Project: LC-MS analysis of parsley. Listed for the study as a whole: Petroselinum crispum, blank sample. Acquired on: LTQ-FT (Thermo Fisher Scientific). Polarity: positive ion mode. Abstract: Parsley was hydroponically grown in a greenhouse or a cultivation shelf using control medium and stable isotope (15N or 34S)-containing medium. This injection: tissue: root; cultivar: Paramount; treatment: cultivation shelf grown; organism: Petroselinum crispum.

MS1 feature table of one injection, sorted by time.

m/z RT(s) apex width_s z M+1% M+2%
194.0936 4970 3.4e4 16 - - -
839.1607 4970 3.0e4 53 - - -
610.5650 4970 3.0e4 49 - - -
614.3142 4972 8.0e4 20 - - -
685.5327 4972 6.1e4 16 1 49 -
743.5394 4972 4.6e4 18 1 51 -
502.6242 4972 3.3e4 22 - - -
450.2689 4972 2.8e4 13 - - -
552.8844 4974 6.7e4 22 - - -
562.9532 4974 6.3e4 59 - - -
614.7418 4974 5.9e4 59 - - -
750.2053 4974 5.8e4 59 - - -
560.3207 4974 4.6e4 61 - - -
356.2217 4974 4.3e4 16 1 21 -
612.6464 4974 4.3e4 61 - - -
748.6430 4974 4.2e4 57 - - -
518.4636 4974 3.8e4 61 - - -
846.0738 4974 3.3e4 57 - - -
519.5877 4974 3.0e4 45 1 26 -
433.2371 4974 2.8e4 16 - - -
691.1201 4975 6.8e4 18 - - -
516.9723 4975 5.6e4 57 - - -
959.6752 4975 5.1e4 61 - - -
789.8498 4975 4.4e4 13 - - -
502.6343 4975 4.2e4 14 - - -
520.7168 4975 3.0e4 51 - - -
341.2219 4975 2.8e4 20 - - -
614.3340 4977 8.0e4 18 - - -
552.9025 4977 6.5e4 28 - - -
1127.6402 4977 3.8e4 51 - - -
537.3322 4977 3.0e4 47 - - -
327.2713 4979 5.4e4 16 1 17 -
691.1414 4979 4.6e4 16 - - -
552.8934 4981 5.6e4 17 - - -
341.2504 4981 3.1e4 85 - - -
832.6248 4983 1.1e5 20 1 59 12
394.9334 4983 3.6e4 15 - - -
598.3170 4985 8.4e4 20 1 23 -
614.3627 4987 4.8e4 8 - - -
552.9151 4989 4.4e4 23 - - -
241.1586 4991 5.0e4 19 - - -
789.8469 4993 3.1e4 13 - - -
301.1797 4995 7.9e4 19 1 22 -
968.6001 4997 9.9e4 31 1 58 -
614.3116 5001 5.0e4 19 - - -
552.8824 5001 4.4e4 19 - - -
691.1027 5001 4.1e4 13 - - -
450.2694 5001 3.2e4 104 - - -
398.2537 5002 4.1e4 21 1 21 -
552.8723 5002 2.9e4 15 - - -
303.1952 5004 2.9e4 12 - - -
939.3227 5008 1.1e5 16 1 58 20
344.2219 5008 3.8e4 17 1 24 -
614.3235 5018 4.0e4 30 - - -
449.2660 5020 1.2e5 126 - - -
503.1698 5023 3.9e4 19 1 26 -
903.5557 5023 3.6e4 26 - - -
552.9039 5023 3.1e4 21 - - -
329.2221 5025 9.7e4 23 1 21 -
454.2840 5027 3.4e4 22 1 27 30
691.1251 5027 3.0e4 8 - - -
902.5523 5029 8.4e4 24 - - -
907.5788 5029 5.7e4 18 1 56 11
614.3270 5033 3.7e4 43 - - -
327.2712 5039 3.2e4 44 - - -
337.2735 5049 7.1e4 107 1 21 -
614.3080 5049 3.0e4 17 - - -
327.2712 5051 3.5e4 15 1 24 -
775.4639 5053 3.2e4 17 1 46 15
970.5424 5053 2.9e4 33 1 55 20
327.2711 5059 3.5e4 8 1 24 -
614.3182 5065 3.1e4 10 - - -
625.2065 5072 5.8e4 18 1 36 9
480.3081 5078 5.3e4 23 1 23 -
327.2712 5092 3.4e4 36 1 27 -
614.3354 5094 3.2e4 8 - - -
552.8820 5102 4.3e4 18 - - -
614.3145 5102 3.6e4 20 - - -
691.1005 5102 2.8e4 20 - - -
645.4361 5106 3.3e4 14 1 53 -
614.3064 5110 5.0e4 10 - - -
691.0908 5110 4.4e4 6 - - -
792.5004 5110 3.0e4 25 1 29 -
552.8907 5112 3.2e4 8 - - -
655.5225 5114 3.6e4 42 - - -
789.8521 5114 3.1e4 19 - - -
791.4972 5116 5.9e4 31 - - -
552.9267 5116 3.8e4 15 - - -
359.2328 5116 3.6e4 29 1 26 -
363.2641 5116 3.0e4 23 1 28 -
343.2313 5118 8.1e4 21 - - -
614.3364 5118 6.3e4 19 - - -
1046.6744 5118 6.0e4 21 2 118 -
691.1334 5118 5.2e4 9 - - -
875.5575 5118 3.8e4 19 2 102 -
344.2346 5118 3.6e4 13 1 22 -
614.3463 5121 6.3e4 19 - - -
552.9142 5121 5.6e4 19 - - -
707.4507 5121 3.4e4 19 1 46 -
614.3278 5123 6.1e4 15 - - -
691.1192 5123 5.4e4 21 - - -
552.8998 5123 5.3e4 21 - - -
502.6352 5123 3.2e4 17 - - -
614.3009 5125 4.2e4 10 - - -
552.8736 5125 3.9e4 8 - - -
691.0845 5125 3.4e4 12 - - -
614.3215 5127 5.5e4 10 - - -
552.8906 5127 4.5e4 8 - - -
789.8387 5127 3.2e4 18 - - -
502.6292 5127 3.0e4 8 - - -
691.1104 5129 4.2e4 14 - - -
614.3136 5133 5.1e4 8 - - -
552.8847 5133 5.1e4 8 - - -
691.0992 5133 4.3e4 8 - - -
614.3359 5137 4.8e4 11 - - -
552.9046 5137 4.4e4 11 - - -
691.1255 5137 4.3e4 11 - - -
451.2839 5142 1.3e5 17 1 34 -
552.8662 5142 3.6e4 14 - - -
433.2734 5144 3.7e4 25 1 34 -
552.8711 5150 4.6e4 12 - - -
539.3185 5150 4.3e4 23 1 25 -
355.2841 5150 3.1e4 17 - - -
502.6115 5150 3.0e4 10 - - -
534.3634 5152 1.0e5 21 1 30 -
517.3367 5152 4.4e4 19 - - -
499.3261 5154 5.8e4 19 1 32 -
327.2711 5156 3.1e4 36 - - -
552.8857 5161 4.8e4 22 - - -
614.2983 5161 3.7e4 18 - - -
480.3081 5163 6.2e4 39 1 26 -
614.3260 5163 5.6e4 26 - - -
552.8946 5163 4.8e4 26 - - -
234.0469 5163 3.5e4 26 - - -
218.0208 5163 3.5e4 14 - - -
502.6354 5163 3.1e4 28 - - -
789.8333 5163 2.8e4 22 - - -
601.2064 5166 8.8e4 24 1 39 11
614.3125 5166 6.4e4 20 - - -
691.0983 5166 5.7e4 24 - - -
628.1657 5166 5.0e4 16 2 60 -
770.2294 5166 4.0e4 18 2 112 -
620.1800 5168 8.4e4 18 2 76 -
618.2328 5168 4.4e4 24 1 36 -
327.2710 5168 3.4e4 10 - - -
552.8783 5170 5.9e4 22 - - -
691.0892 5170 5.1e4 12 - - -
502.6178 5170 3.9e4 30 - - -
580.2537 5170 3.1e4 18 1 32 -
614.3053 5172 6.1e4 14 - - -
563.2271 5172 4.2e4 14 1 25 -
614.3329 5177 2.9e4 8 - - -
343.2378 5202 4.8e4 33 - - -
789.8273 5208 3.3e4 10 - - -
394.9193 5208 3.3e4 8 - - -
204.0359 5212 3.1e4 12 - - -
545.3618 5213 4.1e4 16 - - -
568.1443 5213 3.8e4 8 - - -
445.6276 5213 2.9e4 11 - - -
560.6607 5215 9.9e4 27 2 37 -
508.3567 5215 8.2e4 7 - - -
266.1900 5217 4.7e4 8 - - -
605.4314 5217 3.6e4 15 - - -
398.2475 5218 9.4e4 8 - - -
695.2028 5218 8.8e4 16 1 43 -
528.3740 5218 5.1e4 6 - - -
526.3547 5218 3.2e4 8 - - -
544.3654 5220 8.7e4 12 - - -
496.3398 5220 7.7e4 16 - - -
471.3445 5220 5.6e4 11 - - -
1125.8735 5221 1.3e5 30 - - -
325.2269 5221 8.6e4 12 - - -
368.5759 5221 6.7e4 8 - - -
527.0712 5221 5.1e4 8 - - -
471.2670 5221 5.0e4 14 - - -
449.3799 5221 4.4e4 11 - - -
479.8492 5223 9.6e4 27 - - -
509.3602 5223 8.0e4 11 - - -
805.5598 5223 7.5e4 29 - - -
752.5318 5223 7.4e4 23 - - -
427.1903 5223 7.3e4 21 - - -
399.2511 5223 5.8e4 18 - - -
501.0150 5223 5.6e4 11 - - -
695.7055 5223 5.0e4 27 2 76 -
604.4757 5223 4.2e4 14 - - -
670.7068 5223 4.1e4 13 - - -
480.4907 5224 1.1e5 29 - - -
816.5432 5224 1.0e5 18 1 32 -
564.7222 5224 1.0e5 27 - - -
840.1411 5224 9.6e4 29 - - -
266.1900 5224 9.2e4 9 - - -
674.4837 5224 9.1e4 29 - - -
841.1243 5224 8.4e4 27 - - -
561.6339 5224 8.1e4 26 - - -
745.5363 5224 8.1e4 26 - - -
963.5337 5224 6.9e4 32 - - -
972.6606 5224 6.2e4 12 - - -
1101.7342 5224 5.6e4 17 - - -
561.1626 5224 5.5e4 17 - - -
837.2058 5224 5.5e4 23 - - -
841.5200 5224 4.6e4 21 - - -
560.1749 5224 3.5e4 27 - - -
618.4543 5224 3.2e4 16 - - -
368.5824 5226 1.3e5 18 - - -
520.7168 5226 1.2e5 27 - - -
482.1019 5226 1.1e5 26 - - -
481.7788 5226 1.1e5 29 - - -
460.7257 5226 1.1e5 23 - - -
483.0738 5226 1.1e5 26 - - -
671.9619 5226 9.4e4 29 - - -
450.5064 5226 9.1e4 27 - - -
997.6008 5226 8.6e4 18 1 50 -
1005.6950 5226 8.5e4 20 1 93 -
1156.8217 5226 8.4e4 16 - - -
748.5282 5226 8.0e4 17 - - -
957.1197 5226 7.5e4 29 - - -
1155.8174 5226 7.2e4 20 - - -
694.4987 5226 7.1e4 17 - - -
1129.4118 5226 7.1e4 30 - - -
749.4232 5226 6.5e4 14 - - -
495.2529 5226 6.0e4 12 - - -
614.3323 5226 5.7e4 11 - - -
539.5718 5226 5.4e4 12 - - -
485.3194 5226 5.2e4 23 - - -
1011.6546 5226 5.0e4 16 - - -
422.3011 5226 5.0e4 11 - - -
841.4498 5226 4.0e4 11 - - -
327.5634 5226 3.7e4 32 - - -
552.8999 5226 3.3e4 26 - - -
745.4917 5227 1.3e5 23 - - -
610.5649 5227 1.2e5 27 - - -
520.3400 5227 1.2e5 21 - - -
921.4308 5227 1.2e5 23 - - -
1004.7148 5227 1.2e5 21 1 90 -
845.0794 5227 1.1e5 27 - - -
1348.9176 5227 1.0e5 24 - - -
1214.8557 5227 1.0e5 21 - - -
1343.8762 5227 1.0e5 26 - - -
394.9025 5227 1.0e5 23 - - -
562.5127 5227 8.8e4 26 - - -
611.6038 5227 7.9e4 27 - - -
480.1698 5227 7.8e4 29 - - -
728.4634 5227 7.6e4 21 - - -
517.3446 5227 7.3e4 26 - - -
710.4767 5227 6.9e4 18 - - -
1118.8647 5227 6.6e4 30 - - -
450.2241 5227 6.5e4 24 - - -
969.5903 5227 6.5e4 18 - - -
449.9424 5227 6.3e4 29 - - -
503.3412 5227 6.0e4 19 - - -
425.2792 5227 5.9e4 14 - - -
989.6429 5227 4.8e4 11 - - -
844.0871 5227 4.7e4 34 - - -
563.3941 5227 4.6e4 12 - - -
1028.6598 5227 3.9e4 21 - - -
1211.7699 5227 3.6e4 8 - - -
895.6403 5229 1.3e5 18 1 78 -
519.5878 5229 1.2e5 26 2 62 -
599.3719 5229 1.1e5 23 1 47 -
622.4043 5229 1.1e5 23 1 40 -
786.5168 5229 1.0e5 26 1 56 -
266.1903 5229 1.0e5 10 - - -
727.4611 5229 1.0e5 26 - - -
1454.0162 5229 1.0e5 21 1 125 72
560.7575 5229 9.2e4 29 - - -
245.0638 5229 6.8e4 12 - - -
767.5192 5229 6.7e4 10 - - -
797.5299 5229 6.1e4 20 - - -
517.5925 5229 6.0e4 26 - - -
750.9886 5229 5.8e4 32 - - -
611.3880 5229 5.6e4 15 - - -
522.2299 5229 5.3e4 29 - - -
517.4682 5229 4.8e4 20 - - -
203.0297 5229 4.8e4 18 - - -
519.9638 5229 4.6e4 27 - - -
752.5617 5229 4.4e4 24 - - -
467.3215 5229 4.3e4 26 - - -
709.4514 5229 3.9e4 15 - - -
483.7239 5230 1.2e5 29 - - -
425.2906 5230 1.2e5 13 - - -
555.3625 5230 1.1e5 21 1 42 -
429.3151 5230 1.1e5 24 - - -
785.5289 5230 9.9e4 21 - - -
520.3785 5230 9.6e4 21 - - -
751.7745 5230 9.4e4 29 - - -
374.2321 5230 8.6e4 6 - - -
614.3205 5230 8.1e4 13 - - -
471.3451 5230 7.6e4 15 - - -
699.5140 5230 7.6e4 22 1 51 -
480.8121 5230 7.4e4 29 - - -
1065.7135 5230 6.9e4 18 1 83 -
900.5956 5230 6.6e4 16 - - -
1252.8707 5230 6.6e4 8 1 102 -
951.6204 5230 6.3e4 24 1 85 -
448.2590 5230 6.1e4 29 - - -
571.3937 5230 6.0e4 18 - - -
727.5335 5230 5.8e4 24 - - -
714.4378 5230 5.7e4 9 - - -
1473.0257 5230 5.4e4 14 - - -
327.5594 5230 5.4e4 32 - - -
1046.7266 5230 5.2e4 20 - - -
448.5387 5230 5.1e4 24 - - -
681.5032 5230 4.8e4 27 - - -
449.3198 5230 4.6e4 9 - - -
1264.8919 5230 4.4e4 23 1 126 -
527.0718 5230 4.4e4 16 - - -
952.0483 5230 3.4e4 15 - - -
681.4414 5230 3.2e4 16 - - -
599.3541 5230 2.9e4 26 - - -
846.0739 5232 1.3e5 29 - - -
1231.8610 5232 1.2e5 20 - - -
763.5316 5232 1.2e5 26 1 69 -
629.3992 5232 1.1e5 22 1 27 -
990.6979 5232 1.1e5 21 - - -
614.3991 5232 1.1e5 24 - - -
771.5448 5232 1.0e5 26 - - -
809.5619 5232 1.0e5 20 1 67 -
425.2833 5232 9.8e4 12 - - -
559.4484 5232 9.3e4 27 - - -
833.5505 5232 7.9e4 21 1 84 -
387.2318 5232 7.6e4 21 - - -
615.4024 5232 7.2e4 18 - - -
713.4363 5232 7.1e4 23 - - -
516.2297 5232 6.8e4 29 - - -
1085.7301 5232 6.8e4 13 - - -
692.4905 5232 6.5e4 18 - - -
450.7888 5232 6.1e4 26 - - -
1102.7374 5232 5.8e4 15 - - -
970.5900 5232 5.8e4 16 - - -
864.5719 5232 5.4e4 15 - - -
516.7241 5232 5.1e4 30 - - -
746.4706 5232 4.9e4 9 - - -
671.4604 5232 4.6e4 24 - - -
544.3505 5232 3.6e4 14 - - -
574.3761 5233 1.2e5 21 - - -
966.1235 5233 1.1e5 27 - - -
615.7950 5233 9.7e4 27 - - -
1354.0008 5233 9.6e4 26 - - -
325.2274 5233 9.2e4 19 - - -
988.6403 5233 9.1e4 18 - - -
960.9576 5233 8.3e4 27 - - -
933.6540 5233 6.8e4 23 1 60 -
1013.7127 5233 6.7e4 10 - - -
1010.6520 5233 6.4e4 24 - - -
1325.8916 5233 5.8e4 10 1 95 -
451.0716 5233 5.5e4 31 - - -
745.4676 5233 4.6e4 21 - - -
842.5226 5233 4.5e4 21 - - -
539.5875 5233 4.0e4 16 - - -
1039.7947 5235 9.8e4 27 - - -
921.4121 5235 9.8e4 14 - - -
471.2683 5235 8.8e4 18 - - -
609.5298 5235 4.9e4 13 - - -
220.4573 5235 4.8e4 13 - - -
559.8843 5235 4.0e4 13 - - -
452.3309 5235 3.3e4 13 - - -
691.4878 5236 1.3e5 23 - - -
658.4254 5236 1.2e5 26 1 66 -
528.3746 5236 1.1e5 21 - - -
285.2042 5236 8.9e4 7 - - -
394.8908 5236 8.4e4 6 - - -
591.3831 5236 7.4e4 24 - - -
225.1627 5236 6.2e4 30 - - -
583.3840 5236 5.1e4 29 - - -
632.4104 5236 4.9e4 18 - - -
843.5639 5238 1.1e5 6 - - -
856.6647 5238 9.4e4 15 1 72 -
225.1638 5238 8.3e4 32 - - -
544.3658 5238 6.3e4 12 - - -
815.6356 5238 6.2e4 24 1 73 -
746.4951 5238 6.1e4 24 - - -
749.4235 5239 6.2e4 7 - - -
1057.8048 5239 3.5e4 10 - - -
863.5470 5241 8.3e4 12 1 51 -
797.6272 5241 7.2e4 35 1 73 -
368.5876 5241 6.3e4 9 - - -
327.2712 5241 5.5e4 73 - - -
319.1901 5241 4.6e4 9 - - -
502.6220 5242 1.2e5 9 - - -
394.9144 5242 9.6e4 14 - - -
259.1692 5242 6.7e4 14 - - -
425.2992 5242 5.7e4 21 - - -
460.7389 5242 4.8e4 11 - - -
301.1796 5244 3.6e4 10 - - -
779.3980 5245 4.2e4 8 - - -
675.3887 5245 3.9e4 11 - - -
410.2536 5247 5.3e4 12 - - -
851.4191 5247 4.8e4 15 - - -
473.2144 5251 7.3e4 24 - - -
552.8890 5251 6.1e4 6 - - -
691.1080 5251 5.9e4 8 - - -
696.3011 5251 4.7e4 15 - - -
468.2590 5252 6.7e4 21 1 30 -
327.2712 5252 4.5e4 26 1 19 -
918.4853 5252 3.9e4 17 1 45 -
415.2113 5252 3.1e4 21 - - -
923.4402 5255 5.0e4 18 1 44 -
489.1884 5255 3.4e4 21 - - -
614.2927 5259 3.5e4 8 - - -
552.8643 5259 3.0e4 8 - - -
